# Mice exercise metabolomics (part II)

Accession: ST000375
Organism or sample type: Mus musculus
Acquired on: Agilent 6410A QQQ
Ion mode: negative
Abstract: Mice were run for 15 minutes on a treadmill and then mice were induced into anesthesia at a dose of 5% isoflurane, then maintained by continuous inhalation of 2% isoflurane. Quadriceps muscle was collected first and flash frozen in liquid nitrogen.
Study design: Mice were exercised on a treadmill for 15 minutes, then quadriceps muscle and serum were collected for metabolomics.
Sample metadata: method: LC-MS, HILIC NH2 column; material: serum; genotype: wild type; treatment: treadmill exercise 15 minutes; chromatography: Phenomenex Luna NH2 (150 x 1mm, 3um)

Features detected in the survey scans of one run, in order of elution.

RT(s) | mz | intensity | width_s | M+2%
159 | 850.551 | 1.3e3 | 20 | -
160 | 628.336 | 1.1e3 | 13 | -
160 | 851.542 | 8.6e2 | 9 | -
161 | 602.308 | 2.4e3 | 16 | -
161 | 869.588 | 1.4e3 | 10 | -
161 | 870.579 | 9.9e2 | 18 | -
162 | 530.302 | 2.4e3 | 19 | -
162 | 227.070 | 1.1e3 | 19 | -
162 | 578.325 | 9.5e2 | 19 | -
162 | 555.343 | 8.2e2 | 17 | -
163 | 154.948 | 1.4e3 | 52 | -
163 | 227.067 | 1.3e3 | 13 | -
163 | 263.114 | 1.1e3 | 9 | -
164 | 479.358 | 1.3e3 | 9 | -
164 | 849.514 | 1.0e3 | 12 | -
164 | 558.327 | 9.7e2 | 31 | -
166 | 263.049 | 1.2e3 | 25 | -
167 | 112.053 | 2.6e3 | 22 | -
167 | 261.058 | 1.6e3 | 62 | -
167 | 839.557 | 1.4e3 | 15 | -
167 | 498.929 | 1.3e3 | 5 | -
167 | 280.983 | 9.3e2 | 16 | -
168 | 868.561 | 2.3e3 | 12 | -
168 | 451.324 | 9.1e2 | 15 | -
168 | 894.640 | 8.5e2 | 14 | -
169 | 761.583 | 3.5e3 | 7 | -
169 | 702.532 | 1.5e3 | 9 | -
169 | 287.160 | 1.2e3 | 10 | -
169 | 835.615 | 1.1e3 | 9 | -
169 | 759.549 | 1.1e3 | 11 | -
169 | 254.098 | 1.1e3 | 23 | -
169 | 744.951 | 8.4e2 | 9 | -
170 | 489.278 | 2.8e3 | 11 | -
170 | 799.575 | 2.4e3 | 12 | -
170 | 699.499 | 1.9e3 | 6 | -
170 | 745.541 | 1.8e3 | 7 | -
170 | 739.570 | 1.8e3 | 6 | -
170 | 861.588 | 1.3e3 | 7 | -
170 | 849.572 | 1.2e3 | 5 | -
170 | 694.957 | 8.9e2 | 53 | -
170 | 194.077 | 8.6e2 | 16 | -
171 | 751.573 | 4.0e3 | 10 | 35
171 | 709.561 | 3.6e3 | 10 | -
171 | 735.576 | 3.6e3 | 9 | -
171 | 778.585 | 3.6e3 | 10 | -
171 | 750.554 | 3.1e3 | 9 | -
171 | 172.958 | 2.4e3 | 77 | -
171 | 823.592 | 2.0e3 | 6 | -
171 | 802.580 | 1.8e3 | 11 | -
171 | 844.566 | 1.5e3 | 16 | -
171 | 121.037 | 1.3e3 | 20 | -
171 | 828.592 | 1.3e3 | 13 | -
171 | 199.170 | 1.2e3 | 90 | -
171 | 675.497 | 1.1e3 | 10 | -
171 | 644.956 | 1.0e3 | 4 | -
171 | 733.551 | 9.1e2 | 7 | -
171 | 851.594 | 8.7e2 | 10 | -
172 | 817.542 | 3.9e3 | 9 | -
172 | 805.613 | 3.8e3 | 12 | 59
172 | 723.565 | 3.4e3 | 7 | -
172 | 801.584 | 2.1e3 | 9 | -
172 | 208.072 | 1.9e3 | 101 | -
172 | 695.542 | 1.5e3 | 10 | -
172 | 824.578 | 1.3e3 | 13 | -
173 | 815.575 | 2.2e3 | 14 | -
173 | 681.533 | 1.6e3 | 11 | -
173 | 721.544 | 1.1e3 | 8 | -
173 | 845.580 | 9.9e2 | 7 | -
173 | 831.580 | 9.4e2 | 5 | -
174 | 795.554 | 2.5e3 | 6 | -
174 | 797.561 | 2.1e3 | 7 | -
174 | 813.566 | 1.7e3 | 14 | -
174 | 231.046 | 1.0e3 | 32 | -
174 | 811.574 | 8.0e2 | 7 | -
175 | 229.049 | 2.7e3 | 34 | -
175 | 594.962 | 1.4e3 | 16 | -
175 | 681.525 | 1.2e3 | 14 | -
175 | 829.572 | 1.1e3 | 9 | -
175 | 271.082 | 1.1e3 | 29 | -
176 | 538.267 | 1.5e3 | 10 | 44
176 | 269.057 | 1.3e3 | 23 | -
176 | 696.548 | 9.3e2 | 14 | -
176 | 600.214 | 8.4e2 | 7 | -
177 | 528.304 | 1.7e3 | 9 | -
177 | 804.566 | 1.1e3 | 7 | -
177 | 409.276 | 9.7e2 | 10 | -
177 | 130.994 | 8.6e2 | 6 | -
178 | 287.161 | 1.8e3 | 27 | -
178 | 1005.595 | 9.8e2 | 7 | -
178 | 225.083 | 9.2e2 | 28 | -
179 | 327.234 | 3.3e3 | 9 | -
179 | 823.559 | 3.0e3 | 4 | -
179 | 598.212 | 1.4e3 | 8 | -
179 | 1049.561 | 1.2e3 | 6 | -
179 | 717.516 | 1.1e3 | 15 | -
179 | 284.265 | 9.8e2 | 8 | -
179 | 460.284 | 9.3e2 | 8 | -
179 | 493.500 | 8.8e2 | 16 | -
180 | 778.575 | 1.9e3 | 7 | -
180 | 263.116 | 1.7e3 | 31 | -
